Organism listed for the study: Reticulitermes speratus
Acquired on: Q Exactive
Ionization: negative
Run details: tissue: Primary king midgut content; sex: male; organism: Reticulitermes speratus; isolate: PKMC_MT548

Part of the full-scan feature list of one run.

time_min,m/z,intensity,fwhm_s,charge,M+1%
21.43,374.1316,2.3e4,9,-,-
21.43,469.7802,2.2e4,52,-,-
21.43,446.1606,1.4e4,9,-,-
21.46,442.1660,3.9e4,13,1,27
21.49,255.2329,2.0e4,11,-,-
21.49,374.9244,1.4e4,22,-,-
21.51,371.2799,2.3e4,18,-,-
21.55,439.8878,2.7e4,264,-,-
21.55,290.9339,1.9e4,38,-,-
21.55,485.8395,1.4e4,29,-,-
21.58,384.8836,1.6e4,107,-,-
21.58,547.1539,1.5e4,154,-,-
21.61,296.8821,1.3e4,36,-,-
21.64,521.8098,1.8e4,90,-,-
21.64,430.8852,1.7e4,73,-,-
21.66,472.8348,3.6e4,53,-,-
21.66,327.2540,2.7e4,9,-,-
21.66,406.8466,1.3e4,11,-,-
21.69,353.8551,1.9e4,24,-,-
21.69,450.8446,1.7e4,29,-,-
21.69,468.8954,1.6e4,22,-,-
21.69,489.8279,1.6e4,192,-,-
21.69,376.8908,1.5e4,100,-,-
21.69,361.9706,1.3e4,63,-,-
21.73,440.7915,1.6e4,37,-,-
21.73,354.8612,1.5e4,8,-,-
21.80,601.7934,1.7e4,30,-,-
21.86,475.8115,1.6e4,92,-,-
21.88,374.8954,1.6e4,218,-,-
21.88,306.9091,1.6e4,7,-,-
21.92,380.8995,1.4e4,34,-,-
21.94,384.9348,1.5e4,56,-,-
21.97,480.1702,1.4e4,10,-,-
21.99,468.8954,1.7e4,64,-,-
21.99,556.7951,1.4e4,25,-,-
22.02,525.3787,2.2e4,8,-,-
22.02,346.9243,1.5e4,116,-,-
22.02,338.8874,1.3e4,41,-,-
22.05,456.8853,1.6e4,102,-,-
22.07,371.8493,1.3e4,9,-,-
